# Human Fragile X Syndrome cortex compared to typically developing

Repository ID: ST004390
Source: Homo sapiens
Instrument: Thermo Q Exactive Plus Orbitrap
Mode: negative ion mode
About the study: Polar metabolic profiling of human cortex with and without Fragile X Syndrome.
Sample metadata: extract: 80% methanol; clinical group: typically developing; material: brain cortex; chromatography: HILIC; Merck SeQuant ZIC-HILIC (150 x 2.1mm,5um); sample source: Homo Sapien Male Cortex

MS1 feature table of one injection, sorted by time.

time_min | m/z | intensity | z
8.14 | 268.018 | 4.6e4 | -
8.14 | 367.047 | 4.2e4 | -
8.17 | 188.020 | 2.0e5 | -
8.17 | 559.248 | 1.4e5 | 1
8.17 | 97.027 | 1.3e5 | -
8.17 | 165.034 | 1.1e5 | -
8.17 | 219.081 | 9.4e4 | -
8.17 | 170.041 | 9.1e4 | -
8.17 | 384.119 | 8.3e4 | -
8.17 | 428.178 | 5.2e4 | -
8.17 | 649.305 | 4.9e4 | 1
8.19 | 261.132 | 2.9e5 | -
8.19 | 186.019 | 7.6e4 | -
8.19 | 283.102 | 7.1e4 | -
8.19 | 323.079 | 7.0e4 | -
8.19 | 311.129 | 6.2e4 | -
8.19 | 127.075 | 6.2e4 | -
8.19 | 442.168 | 5.9e4 | -
8.19 | 154.086 | 5.4e4 | -
8.20 | 654.341 | 5.3e4 | -
8.22 | 402.165 | 2.7e5 | 1
8.22 | 128.053 | 1.9e5 | -
8.22 | 541.058 | 1.1e5 | -
8.22 | 339.087 | 9.4e4 | -
8.22 | 88.013 | 8.8e4 | -
8.22 | 341.150 | 8.2e4 | -
8.22 | 392.201 | 6.8e4 | -
8.22 | 299.087 | 6.7e4 | -
8.22 | 342.153 | 4.9e4 | -
8.22 | 135.044 | 4.7e4 | -
8.22 | 523.270 | 4.5e4 | -
8.22 | 288.131 | 4.3e4 | -
8.22 | 271.228 | 4.2e4 | -
8.22 | 387.153 | 4.3e4 | -
8.24 | 144.066 | 4.7e5 | -
8.24 | 109.039 | 3.8e5 | -
8.24 | 152.043 | 2.5e5 | -
8.24 | 195.039 | 1.7e5 | -
8.24 | 113.054 | 1.7e5 | -
8.24 | 793.173 | 1.3e5 | -
8.24 | 212.086 | 9.1e4 | -
8.24 | 429.170 | 8.5e4 | 1
8.24 | 414.171 | 7.2e4 | 1
8.24 | 213.186 | 6.1e4 | -
8.24 | 248.062 | 4.5e4 | -
8.26 | 399.131 | 4.6e5 | 1
8.26 | 369.085 | 3.5e5 | -
8.26 | 385.116 | 3.3e5 | 1
8.26 | 145.054 | 3.1e5 | -
8.26 | 398.135 | 1.2e5 | -
8.26 | 361.007 | 8.7e4 | -
8.26 | 188.067 | 7.9e4 | -
8.26 | 213.078 | 6.6e4 | -
8.26 | 284.117 | 6.2e4 | -
8.26 | 259.057 | 5.6e4 | -
8.26 | 159.102 | 5.5e4 | -
8.27 | 368.089 | 9.6e4 | -
8.27 | 355.136 | 5.2e4 | -
8.29 | 114.055 | 3.4e5 | -
8.29 | 188.046 | 1.6e5 | -
8.29 | 174.076 | 1.6e5 | -
8.29 | 228.081 | 1.4e5 | 1
8.29 | 242.151 | 1.0e5 | -
8.29 | 457.168 | 9.0e4 | -
8.29 | 459.153 | 8.3e4 | -
8.29 | 128.047 | 7.5e4 | -
8.29 | 130.022 | 7.1e4 | -
8.29 | 298.101 | 6.9e4 | -
8.29 | 276.131 | 6.4e4 | -
8.29 | 141.091 | 6.2e4 | -
8.29 | 203.086 | 5.1e4 | -
8.31 | 298.113 | 4.6e5 | 1
8.31 | 662.103 | 3.7e5 | 1
8.31 | 299.025 | 3.3e5 | -
8.31 | 107.035 | 3.1e5 | -
8.31 | 71.012 | 2.9e5 | -
8.31 | 125.034 | 2.5e5 | -
8.31 | 245.089 | 2.5e5 | -
8.31 | 357.152 | 2.2e5 | 1
8.31 | 132.056 | 2.0e5 | -
8.31 | 75.007 | 2.0e5 | -
8.31 | 414.130 | 1.7e5 | -
8.31 | 277.059 | 1.6e5 | -
8.31 | 98.006 | 1.5e5 | -
8.31 | 319.078 | 1.3e5 | -
8.31 | 157.051 | 1.1e5 | -
8.31 | 399.060 | 1.0e5 | -
8.31 | 143.034 | 9.9e4 | -
8.31 | 444.170 | 9.4e4 | 1
8.31 | 171.048 | 9.4e4 | -
8.31 | 417.071 | 8.3e4 | 1
8.31 | 241.012 | 8.0e4 | -
8.31 | 121.051 | 7.9e4 | -
8.31 | 291.131 | 7.3e4 | -
8.31 | 376.006 | 7.2e4 | -
8.31 | 337.089 | 6.9e4 | -
8.31 | 314.087 | 6.4e4 | -
8.31 | 86.023 | 6.3e4 | -
8.31 | 154.086 | 6.1e4 | -
8.31 | 370.088 | 5.6e4 | -
8.31 | 356.051 | 5.4e4 | -
8.31 | 270.157 | 4.6e4 | -
8.31 | 305.064 | 4.3e4 | -
8.31 | 385.146 | 3.0e5 | 1
8.33 | 146.058 | 4.7e5 | -
8.33 | 313.113 | 3.0e5 | 1
8.33 | 139.983 | 2.6e5 | -
8.33 | 87.044 | 2.0e5 | -
8.33 | 84.044 | 1.8e5 | -
8.33 | 126.055 | 8.5e4 | -
8.33 | 381.111 | 7.7e4 | -
8.33 | 378.105 | 6.7e4 | -
8.33 | 107.024 | 5.6e4 | -
8.33 | 250.039 | 4.4e4 | -
8.34 | 298.029 | 8.2e4 | -
8.36 | 398.099 | 3.0e5 | -
8.36 | 189.053 | 1.2e5 | -
8.36 | 83.024 | 1.1e5 | -
8.36 | 436.113 | 1.0e5 | -
8.36 | 97.039 | 8.4e4 | -
8.36 | 159.029 | 7.4e4 | -
8.36 | 321.130 | 7.1e4 | -
8.36 | 195.068 | 6.4e4 | -
8.36 | 195.078 | 6.3e4 | -
8.36 | 150.055 | 5.9e4 | -
8.36 | 170.996 | 5.6e4 | -
8.36 | 336.097 | 5.0e4 | -
8.36 | 107.049 | 4.7e4 | -
8.36 | 365.135 | 2.7e5 | -
8.36 | 442.125 | 2.0e5 | -
8.36 | 309.109 | 1.5e5 | 1
8.36 | 275.089 | 7.4e4 | -
8.36 | 471.070 | 6.0e4 | -
8.36 | 459.170 | 5.7e4 | 1
8.38 | 200.056 | 4.4e5 | -
8.38 | 147.065 | 3.9e5 | -
8.38 | 145.055 | 3.8e5 | -
8.38 | 99.044 | 3.4e5 | -
8.38 | 145.056 | 3.2e5 | -
8.38 | 101.071 | 2.9e5 | -
8.38 | 285.073 | 2.0e5 | -
8.38 | 261.073 | 1.4e5 | -
8.38 | 236.067 | 1.2e5 | -
8.38 | 168.014 | 1.1e5 | -
8.38 | 231.062 | 1.0e5 | -
8.38 | 100.075 | 1.0e5 | -
8.38 | 234.008 | 8.3e4 | -
8.38 | 295.032 | 7.3e4 | -
8.38 | 183.017 | 7.0e4 | -
8.38 | 395.064 | 6.8e4 | -
8.38 | 117.055 | 6.2e4 | -
8.38 | 330.131 | 5.8e4 | -
8.38 | 432.173 | 4.5e4 | -
8.39 | 364.091 | 2.9e5 | -
8.39 | 292.059 | 2.1e5 | -
8.39 | 377.002 | 1.5e5 | -
8.40 | 271.004 | 4.5e5 | -
8.40 | 71.012 | 3.1e5 | -
8.40 | 257.078 | 2.3e5 | 1
8.40 | 225.061 | 1.7e5 | -
8.40 | 156.066 | 1.1e5 | -
8.40 | 145.043 | 1.1e5 | -
8.40 | 172.957 | 1.0e5 | -
8.40 | 124.014 | 9.9e4 | -
8.40 | 490.151 | 9.5e4 | 1
8.40 | 466.124 | 7.8e4 | 1
8.40 | 320.066 | 7.7e4 | -
8.40 | 438.116 | 7.2e4 | 1
8.40 | 313.071 | 6.2e4 | -
8.40 | 340.560 | 5.7e4 | -
8.40 | 195.023 | 5.0e4 | -
8.40 | 349.095 | 4.4e4 | -
8.40 | 274.105 | 4.2e4 | -
8.40 | 283.192 | 4.1e4 | -
8.41 | 682.129 | 4.3e5 | 1
8.41 | 395.100 | 1.1e5 | 1
8.41 | 366.139 | 5.6e4 | -
8.41 | 453.074 | 5.1e4 | -
8.41 | 256.130 | 5.0e4 | -
8.43 | 124.010 | 2.4e5 | -
8.43 | 243.062 | 1.1e5 | -
8.43 | 182.045 | 9.1e4 | -
8.43 | 171.066 | 7.4e4 | -
8.43 | 95.024 | 7.1e4 | -
8.43 | 185.041 | 6.8e4 | -
8.43 | 313.101 | 5.4e4 | -
8.43 | 225.904 | 5.2e4 | -
8.43 | 286.978 | 4.7e4 | -
8.43 | 341.073 | 4.4e4 | -
8.43 | 316.034 | 4.4e4 | -
8.43 | 253.057 | 4.1e4 | -
8.43 | 423.095 | 4.3e5 | 1
8.43 | 356.976 | 4.6e4 | -
8.45 | 113.023 | 4.5e5 | -
8.45 | 121.028 | 3.8e5 | -
8.45 | 371.083 | 3.6e5 | 1
8.45 | 125.006 | 3.1e5 | -
8.45 | 165.018 | 2.8e5 | -
8.45 | 362.078 | 2.8e5 | -
8.45 | 107.035 | 2.5e5 | -
8.45 | 147.066 | 2.0e5 | -
8.45 | 253.002 | 2.0e5 | -
8.45 | 125.003 | 1.7e5 | -
8.45 | 422.099 | 1.2e5 | -
8.45 | 132.055 | 1.2e5 | -
8.45 | 90.970 | 8.0e4 | -
8.45 | 145.005 | 7.3e4 | -
8.45 | 417.060 | 5.7e4 | -
8.45 | 121.051 | 5.4e4 | -
8.45 | 348.062 | 5.2e4 | -
8.45 | 118.040 | 5.2e4 | -
8.45 | 374.054 | 4.2e4 | -
8.45 | 88.996 | 4.2e4 | -
8.46 | 349.058 | 1.7e5 | 1
8.46 | 234.991 | 1.1e5 | -
8.46 | 375.038 | 7.8e4 | -
8.46 | 365.090 | 6.3e4 | -
8.46 | 521.034 | 5.0e4 | -
8.48 | 106.980 | 1.1e5 | -
8.48 | 499.052 | 1.0e5 | -
8.48 | 149.986 | 9.7e4 | -
8.48 | 470.061 | 9.1e4 | -
8.48 | 273.042 | 8.7e4 | -
8.48 | 189.003 | 7.7e4 | -
8.48 | 396.006 | 7.6e4 | -
8.48 | 209.909 | 5.9e4 | -
8.48 | 365.036 | 5.8e4 | -
8.48 | 322.022 | 5.5e4 | -
8.48 | 279.233 | 5.2e4 | -
8.48 | 367.052 | 5.2e4 | -
8.48 | 302.036 | 4.6e4 | -
8.48 | 328.128 | 1.2e5 | -
8.50 | 351.057 | 3.4e5 | 1
8.50 | 166.054 | 2.3e5 | -
8.50 | 74.992 | 7.9e4 | -
8.50 | 81.952 | 6.6e4 | -
8.50 | 143.070 | 5.8e4 | -
8.50 | 110.035 | 5.5e4 | -
8.50 | 345.064 | 4.5e4 | -
8.50 | 227.165 | 4.3e4 | -
8.52 | 278.999 | 1.5e5 | -
8.52 | 301.043 | 9.8e4 | -
8.52 | 323.029 | 8.6e4 | -
8.52 | 312.937 | 7.8e4 | -
8.52 | 77.968 | 7.0e4 | -
8.52 | 100.039 | 6.7e4 | -
8.52 | 107.049 | 5.9e4 | -
8.52 | 251.018 | 5.8e4 | -
8.52 | 163.999 | 5.6e4 | -
8.52 | 558.133 | 4.2e4 | -
8.53 | 261.007 | 4.7e4 | -
8.53 | 278.002 | 4.3e4 | -
8.55 | 201.020 | 9.3e4 | -
8.55 | 88.011 | 9.2e4 | -
8.55 | 190.035 | 6.0e4 | -
8.55 | 437.020 | 5.6e4 | -
8.55 | 96.008 | 4.9e4 | -
8.55 | 72.992 | 4.7e4 | -
8.55 | 483.106 | 4.6e4 | -
8.57 | 432.092 | 2.1e5 | -
8.57 | 123.962 | 5.7e4 | -
8.57 | 543.001 | 5.1e4 | -
8.57 | 299.056 | 4.9e4 | -
8.57 | 391.085 | 4.5e4 | -
8.57 | 341.109 | 1.5e5 | -
8.59 | 71.012 | 3.0e5 | -
8.59 | 103.058 | 1.7e5 | -
8.59 | 174.062 | 1.6e5 | -
8.59 | 339.063 | 1.4e5 | -
8.59 | 185.081 | 9.4e4 | -
8.59 | 599.195 | 7.3e4 | 1
8.59 | 86.023 | 4.9e4 | -
8.60 | 358.058 | 5.1e4 | -
8.62 | 390.081 | 2.1e5 | -
8.62 | 433.086 | 1.4e5 | -
8.62 | 225.099 | 5.8e4 | -
8.62 | 220.178 | 5.3e4 | -
8.62 | 296.097 | 5.0e4 | -
8.62 | 314.112 | 4.4e4 | -
8.62 | 293.043 | 6.4e4 | -
8.64 | 146.038 | 1.8e5 | -
8.64 | 321.037 | 9.0e4 | -
8.65 | 306.062 | 8.6e4 | -
8.66 | 174.057 | 2.5e5 | -
8.66 | 129.091 | 2.1e5 | -
8.66 | 288.066 | 1.5e5 | -
8.66 | 89.020 | 8.8e4 | -
8.66 | 614.157 | 6.7e4 | -
8.69 | 132.055 | 4.5e5 | -
8.69 | 174.063 | 3.7e5 | -
8.69 | 145.051 | 3.6e5 | -
8.69 | 152.534 | 2.3e5 | -
8.69 | 308.081 | 2.2e5 | -
8.69 | 134.046 | 1.6e5 | -
8.69 | 90.008 | 1.6e5 | -
8.69 | 96.008 | 7.7e4 | -
8.69 | 300.120 | 7.5e4 | -
8.71 | 146.050 | 3.0e5 | -
8.71 | 522.132 | 1.0e5 | -
8.71 | 183.061 | 8.5e4 | -
8.71 | 287.102 | 4.5e4 | -
8.73 | 254.078 | 1.5e5 | -
8.73 | 174.081 | 1.3e5 | -
8.73 | 146.034 | 1.2e5 | -
8.73 | 328.059 | 1.2e5 | -
8.73 | 135.029 | 9.6e4 | -
8.73 | 130.039 | 7.9e4 | -
8.73 | 84.044 | 7.8e4 | -
8.73 | 228.098 | 5.2e4 | -
8.73 | 313.559 | 4.8e4 | -
8.73 | 243.075 | 4.2e4 | -
8.74 | 306.091 | 7.8e4 | -
8.74 | 273.093 | 5.7e4 | -
8.76 | 188.067 | 1.8e5 | -
8.76 | 627.123 | 1.7e5 | -
8.76 | 277.083 | 1.2e5 | -
8.76 | 77.968 | 9.0e4 | -
8.76 | 143.070 | 8.6e4 | -
8.76 | 80.964 | 8.0e4 | -
8.76 | 245.062 | 7.9e4 | -
8.76 | 280.035 | 7.7e4 | -
8.76 | 383.071 | 4.8e4 | -
8.76 | 521.133 | 4.2e5 | -
8.76 | 543.116 | 4.4e4 | 1
8.78 | 115.022 | 2.8e5 | -
8.78 | 295.094 | 2.5e5 | -
8.78 | 228.064 | 1.3e5 | -
8.78 | 101.060 | 1.3e5 | -
8.78 | 307.115 | 1.1e5 | -
8.78 | 250.093 | 8.3e4 | -
8.78 | 236.030 | 7.8e4 | -
8.78 | 468.129 | 7.5e4 | -
8.78 | 306.053 | 6.5e4 | -
8.79 | 489.143 | 5.6e4 | -
8.81 | 168.027 | 4.7e5 | -
8.81 | 177.039 | 4.4e5 | -
8.81 | 152.995 | 2.7e5 | -
8.81 | 383.084 | 9.7e4 | -
8.81 | 389.097 | 9.5e4 | -
8.81 | 316.085 | 5.3e4 | -
8.81 | 335.075 | 5.2e4 | -
8.81 | 560.081 | 5.2e4 | -
8.81 | 294.052 | 5.0e4 | -
8.81 | 273.058 | 4.5e4 | -
8.83 | 174.025 | 4.2e5 | -
8.83 | 397.115 | 4.0e5 | 1
8.83 | 329.112 | 3.2e5 | 1
8.83 | 168.042 | 2.2e5 | -
8.83 | 126.030 | 1.7e5 | -
8.83 | 331.055 | 6.7e4 | -
8.83 | 430.124 | 6.6e4 | -
8.83 | 331.046 | 6.2e4 | -
8.83 | 371.059 | 5.2e4 | -
8.83 | 465.112 | 4.7e4 | -
8.85 | 71.012 | 3.9e5 | -
8.85 | 95.960 | 2.8e5 | -
8.85 | 196.022 | 2.6e5 | -
8.85 | 429.105 | 2.6e5 | 1
8.85 | 315.081 | 2.3e5 | -
8.85 | 140.011 | 2.3e5 | -
8.85 | 572.163 | 1.8e5 | -
8.85 | 313.058 | 8.3e4 | -
8.85 | 244.141 | 7.8e4 | -
8.85 | 629.131 | 6.5e4 | -
8.85 | 318.022 | 5.9e4 | -
8.85 | 317.026 | 5.9e4 | -
8.85 | 454.133 | 4.6e4 | -
8.88 | 122.984 | 2.6e5 | -
8.88 | 121.039 | 1.8e5 | -
8.88 | 152.011 | 1.6e5 | -
8.88 | 70.028 | 1.5e5 | -
8.88 | 159.066 | 1.2e5 | -
8.88 | 222.044 | 1.1e5 | -
8.88 | 532.156 | 1.0e5 | -
8.88 | 72.008 | 1.0e5 | -
8.88 | 240.045 | 9.9e4 | -
8.88 | 451.087 | 7.1e4 | 1
8.88 | 267.012 | 7.4e4 | -
8.90 | 103.058 | 4.5e5 | -
8.90 | 147.042 | 2.9e5 | -
8.90 | 343.076 | 2.8e5 | 1
8.90 | 612.171 | 1.4e5 | -
8.90 | 97.149 | 1.1e5 | -
8.90 | 343.064 | 1.0e5 | -
8.90 | 549.182 | 7.0e4 | -
8.90 | 573.166 | 5.5e4 | -
8.90 | 315.069 | 1.0e5 | -
8.92 | 96.992 | 2.7e5 | -
8.92 | 411.079 | 1.8e5 | 1
8.92 | 146.056 | 1.3e5 | -
8.92 | 343.091 | 1.2e5 | 1
8.92 | 315.096 | 8.1e4 | -
8.92 | 349.018 | 6.7e4 | -
8.92 | 474.187 | 5.8e4 | -
8.95 | 146.051 | 4.1e5 | -
8.95 | 177.047 | 2.7e5 | -
8.95 | 558.065 | 2.4e5 | 1
8.95 | 357.107 | 1.4e5 | -
8.95 | 134.046 | 9.5e4 | -
8.95 | 480.184 | 5.3e4 | -
